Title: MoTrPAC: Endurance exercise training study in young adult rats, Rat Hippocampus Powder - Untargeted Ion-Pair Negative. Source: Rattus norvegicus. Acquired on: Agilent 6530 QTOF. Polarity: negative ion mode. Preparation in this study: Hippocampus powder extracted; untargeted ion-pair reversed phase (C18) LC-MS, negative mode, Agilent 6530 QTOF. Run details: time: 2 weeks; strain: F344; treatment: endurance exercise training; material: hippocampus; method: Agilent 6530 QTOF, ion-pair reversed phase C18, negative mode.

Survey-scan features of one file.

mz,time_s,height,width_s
1126.079,572,1.4e3,4
940.000,572,1.4e3,5
959.128,572,1.2e3,7
905.131,572,1.2e3,14
491.030,572,1.1e3,5
1020.089,572,1.1e3,7
708.103,573,2.2e3,8
507.139,573,2.0e3,9
505.060,573,1.7e3,6
435.120,573,1.7e3,7
409.019,573,1.4e3,6
998.097,573,1.3e3,8
629.100,573,1.2e3,7
385.086,573,1.2e3,5
935.138,573,1.1e3,7
676.093,573,1.1e3,13
653.079,574,2.6e3,7
675.061,574,2.2e3,6
88.041,574,1.4e3,6
273.966,574,1.4e3,6
281.001,574,1.3e3,4
742.044,574,1.3e3,6
687.127,575,2.8e3,9
610.057,575,2.1e3,5
478.031,575,1.8e3,5
673.052,575,1.7e3,7
397.087,575,1.4e3,6
618.086,575,1.3e3,7
1169.128,576,2.4e3,5
415.098,576,1.7e3,4
974.108,576,1.6e3,5
777.076,577,4.3e3,5
1147.146,577,3.1e3,4
665.022,577,3.0e3,7
392.113,577,2.8e3,4
927.111,577,1.8e3,7
928.108,577,1.7e3,6
862.056,577,1.7e3,5
404.149,577,1.7e3,6
1191.102,577,1.4e3,11
1193.112,577,1.1e3,5
1183.080,578,3.6e3,5
659.112,578,2.5e3,6
878.052,578,2.2e3,6
662.048,578,1.9e3,6
906.123,578,1.6e3,10
961.084,578,1.4e3,7
1128.055,578,1.2e3,4
793.044,578,1.1e3,6
799.058,578,1.0e3,6
856.071,579,3.7e3,5
1084.090,579,3.3e3,4
682.127,579,3.0e3,13
810.050,579,2.8e3,5
1106.073,579,2.1e3,5
1067.034,579,2.0e3,8
963.149,579,1.7e3,5
1155.090,579,1.5e3,6
547.003,579,1.5e3,5
832.031,579,1.4e3,5
709.032,579,1.3e3,9
591.094,579,1.3e3,7
660.101,579,1.0e3,9
917.123,580,2.2e3,6
968.045,580,1.9e3,5
990.025,580,1.5e3,7
884.143,580,1.4e3,7
639.046,580,1.4e3,8
740.022,580,1.2e3,8
325.071,580,1.2e3,8
207.015,581,3.7e3,6
1108.092,581,3.4e3,6
718.041,581,3.4e3,5
1130.075,581,3.0e3,7
801.078,581,2.9e3,4
939.109,581,2.3e3,7
135.030,581,2.1e3,7
138.971,581,2.1e3,5
672.020,581,1.7e3,6
1061.019,581,1.2e3,8
661.030,581,1.0e3,6
929.008,582,3.7e3,6
548.977,582,2.1e3,6
1152.052,582,1.9e3,6
823.060,582,1.7e3,6
1068.038,582,1.1e3,5
868.001,583,3.1e3,6
463.999,583,3.0e3,7
678.097,583,2.7e3,6
962.070,583,2.6e3,8
526.997,583,2.6e3,7
950.989,583,1.6e3,6
766.041,583,1.5e3,4
424.977,583,1.0e3,4
402.995,584,4.5e3,6
628.010,584,2.0e3,7
137.038,584,1.5e3,5
184.986,585,1.6e3,8
1004.993,585,1.4e3,6
487.973,585,1.2e3,5
61.989,586,4.4e3,9
1185.092,586,3.8e3,5
369.276,586,1.6e3,5
282.953,586,1.3e3,8
529.123,586,1.3e3,5
984.999,586,1.1e3,23
306.076,587,3.3e3,6
827.043,587,2.1e3,7
539.985,587,1.9e3,4
659.933,587,1.7e3,3
928.059,587,1.7e3,6
561.967,587,1.4e3,6
708.144,587,1.1e3,7
764.050,588,4.2e3,7
959.985,588,4.0e3,4
938.001,588,2.4e3,4
59.015,588,2.1e3,7
627.089,588,1.2e3,4
882.033,589,4.0e3,5
904.015,589,3.2e3,4
1001.982,589,1.9e3,4
1180.031,589,1.1e3,4
806.048,590,3.9e3,4
1107.140,590,2.9e3,6
1011.177,590,1.5e3,5
1172.266,590,1.1e3,4
850.106,590,1.0e3,7
696.143,591,3.1e3,13
1104.046,591,2.0e3,6
1070.058,591,1.6e3,4
771.077,591,1.6e3,5
266.958,591,1.3e3,6
1102.080,591,1.3e3,4
847.133,591,1.3e3,4
697.141,591,1.3e3,11
798.936,592,2.3e3,4
1135.109,592,2.1e3,6
768.101,592,2.0e3,4
1169.095,592,1.8e3,8
820.919,592,1.7e3,4
1045.141,592,1.5e3,4
1042.059,592,1.4e3,6
1002.099,592,1.3e3,5
1064.041,592,1.0e3,4
523.990,593,4.2e3,7
722.949,593,3.1e3,7
641.205,593,3.0e3,6
1018.980,593,2.9e3,6
885.967,593,2.9e3,5
720.011,593,2.5e3,7
782.015,593,2.5e3,7
907.950,593,1.6e3,7
1169.025,593,1.3e3,7
540.054,593,1.1e3,14
1084.926,593,1.1e3,5
1165.971,593,1.0e3,11
1062.946,594,3.9e3,6
1143.971,594,1.8e3,7
436.956,594,1.4e3,6
685.005,594,1.4e3,5
594.061,594,1.3e3,9
912.075,595,3.5e3,6
803.974,595,2.6e3,7
1021.085,595,2.5e3,8
807.045,595,2.5e3,10
772.039,595,2.5e3,6
530.007,595,2.2e3,10
905.962,595,2.0e3,5
1171.961,595,1.7e3,6
972.999,595,1.6e3,5
831.963,595,1.6e3,8
739.010,595,1.5e3,5
934.052,595,1.4e3,8
825.950,595,1.1e3,5
708.994,596,3.8e3,4
681.073,596,3.0e3,7
868.069,596,3.0e3,5
368.998,596,2.2e3,4
441.042,596,1.8e3,9
1136.025,596,1.6e3,7
773.083,596,1.3e3,12
1147.041,596,1.2e3,7
1179.991,596,1.2e3,6
525.944,596,1.2e3,7
623.048,596,1.0e3,6
893.894,596,1.0e3,7
1158.005,597,3.2e3,6
1088.003,597,3.0e3,5
869.049,597,2.4e3,11
1120.029,597,2.2e3,5
730.978,597,1.5e3,7
612.011,597,1.4e3,6
657.058,597,1.1e3,6
1175.036,598,3.9e3,5
1109.985,598,3.9e3,6
693.001,598,3.9e3,5
1142.010,598,2.6e3,6
818.008,598,2.4e3,6
1131.968,598,2.0e3,5
1022.950,598,1.8e3,4
891.013,598,1.6e3,11
1123.999,598,1.2e3,5
769.990,599,4.1e3,6
1197.018,599,3.5e3,6
802.016,599,2.8e3,5
674.991,599,2.0e3,6
918.997,599,1.8e3,8
714.983,599,1.6e3,5
642.965,599,1.6e3,4
980.928,599,1.6e3,5
682.956,599,1.5e3,7
1091.975,599,1.4e3,5
673.967,599,1.3e3,11
1163.993,599,1.1e3,5
320.978,599,1.0e3,5
513.006,600,1.6e3,9
670.959,600,1.4e3,7
791.975,600,1.3e3,6
683.993,600,1.0e3,11
405.029,601,2.8e3,5
683.215,601,1.1e3,7
662.013,602,2.7e3,5
518.083,602,2.0e3,8
674.085,602,1.8e3,9
111.008,602,1.0e3,5
662.157,604,4.2e3,7
604.107,604,2.2e3,7
485.101,604,1.9e3,7
532.981,605,1.6e3,19
720.145,606,1.9e3,7
916.212,606,1.5e3,5
493.106,606,1.4e3,5
764.556,606,1.1e3,20
684.142,606,1.1e3,7
803.838,608,1.5e3,12
700.967,611,2.3e3,6
766.109,611,1.4e3,7
678.986,612,4.5e3,5
722.948,612,1.6e3,5
744.126,612,1.2e3,4
1040.961,612,1.0e3,5
404.132,613,4.1e3,5
455.099,613,1.4e3,5
426.113,613,1.1e3,6
867.966,613,1.1e3,11
390.115,613,1.1e3,8
740.187,614,4.1e3,7
762.168,615,1.9e3,7
527.971,615,1.5e3,15
689.159,615,1.3e3,7
457.121,616,2.4e3,4
217.066,616,2.2e3,7
435.138,616,1.7e3,5
387.023,616,1.5e3,5
726.172,616,1.4e3,6
466.050,617,1.4e3,6
909.378,618,2.8e3,7
444.070,618,1.4e3,7
761.582,619,1.5e3,21
872.131,619,1.3e3,6
61.989,621,4.3e3,23
572.219,622,2.7e3,6
717.085,622,2.2e3,7
711.107,622,1.6e3,5
774.075,622,1.3e3,8
913.158,622,1.3e3,7
130.945,622,1.2e3,22
748.156,622,1.0e3,12
695.101,623,4.6e3,7
752.095,623,4.0e3,6
1043.158,623,3.1e3,7
637.124,623,2.2e3,5
665.062,623,2.2e3,7
401.056,623,2.1e3,6
689.091,623,1.8e3,5
1196.108,623,1.7e3,6
771.095,623,1.5e3,6
854.043,623,1.5e3,7
683.165,623,1.4e3,7
643.079,623,1.4e3,7
588.127,623,1.1e3,5
985.176,623,1.0e3,4
432.026,623,1.0e3,7
768.089,623,1.0e3,5
1078.166,624,3.8e3,7
749.114,624,3.7e3,5
848.056,624,3.6e3,7
730.113,624,2.9e3,7
1015.161,624,2.9e3,6
963.194,624,2.6e3,6
1097.170,624,2.3e3,6
1174.128,624,2.3e3,7
1180.115,624,2.2e3,6
976.218,624,1.9e3,6
1166.460,624,1.7e3,5
798.341,624,1.7e3,6
1100.152,624,1.6e3,8
1072.176,624,1.2e3,8
423.038,624,1.2e3,6
840.390,624,1.1e3,7
809.036,624,1.0e3,5
1151.238,624,1.0e3,5
949.213,625,4.7e3,5
667.107,625,4.5e3,7
347.048,625,4.3e3,7
650.147,625,4.0e3,7
1158.133,625,4.0e3,5
727.131,625,4.0e3,6
933.245,625,3.8e3,5
1056.184,625,3.8e3,6
1075.188,625,3.5e3,6
96.010,625,3.4e3,6
410.043,625,3.4e3,8
128.036,625,3.3e3,6
68.246,625,3.3e3,7
68.162,625,3.2e3,7
991.135,625,2.6e3,7
1188.441,625,2.5e3,6
95.254,625,1.6e3,6
68.412,625,1.5e3,7
407.069,625,1.5e3,7
226.036,625,1.5e3,4
182.046,625,1.3e3,5
1094.150,625,1.3e3,7
68.496,625,1.2e3,8
1053.200,625,1.2e3,6
998.201,625,1.1e3,7
1124.413,625,1.1e3,6
429.050,625,1.0e3,6
68.329,626,2.3e3,7
68.080,626,2.3e3,7
823.154,626,1.8e3,6
95.351,626,1.5e3,5
67.996,626,1.3e3,4
1146.394,626,1.1e3,6
97.451,626,1.0e3,6
1013.175,627,2.8e3,7
790.169,627,2.1e3,5
70.079,627,1.2e3,7
69.995,627,1.1e3,7
69.910,627,1.0e3,7
1035.164,628,1.9e3,8
957.971,628,1.2e3,66
1114.209,629,4.1e3,4
1136.193,629,2.6e3,4
743.028,629,1.5e3,8
587.096,629,1.3e3,7
1057.155,630,1.1e3,8
709.089,631,3.6e3,8
695.282,631,2.2e3,8
693.190,631,2.2e3,5
1194.145,631,1.7e3,7
1013.067,631,1.7e3,8
237.008,631,1.5e3,6
191.020,631,1.4e3,8
671.207,631,1.3e3,5
745.022,631,1.0e3,9
991.082,632,4.1e3,4
830.188,632,2.5e3,6
1172.160,632,1.5e3,8
1150.182,632,1.2e3,6
933.053,632,1.0e3,5
509.141,633,3.3e3,7
937.149,633,3.1e3,5
569.027,633,3.1e3,8
798.235,633,2.7e3,5
874.151,633,2.2e3,6
1081.378,633,2.0e3,5
1035.035,633,1.9e3,5
731.072,633,1.5e3,8
738.980,633,1.4e3,7
673.144,633,1.1e3,8
912.088,633,1.1e3,5
675.985,633,1.1e3,5
1044.109,633,1.0e3,7
654.004,634,2.6e3,7
515.089,634,2.4e3,6
600.066,634,2.1e3,4
512.114,634,1.9e3,5
591.142,634,1.6e3,7
883.213,634,1.4e3,4
959.126,634,1.2e3,6
1056.986,634,1.1e3,9
1007.033,634,1.0e3,10
918.078,634,9.9e2,4
685.046,635,1.5e3,5
877.261,635,1.3e3,4
972.239,635,1.0e3,7
622.990,638,4.6e3,6
707.970,638,2.5e3,6
792.946,638,2.0e3,7
685.986,638,2.0e3,6
634.928,638,1.2e3,6
962.900,638,1.1e3,5
771.117,639,3.0e3,7
645.011,639,1.8e3,6
877.922,639,1.6e3,5
878.079,639,1.5e3,6
521.983,640,3.5e3,14
793.098,640,2.8e3,7
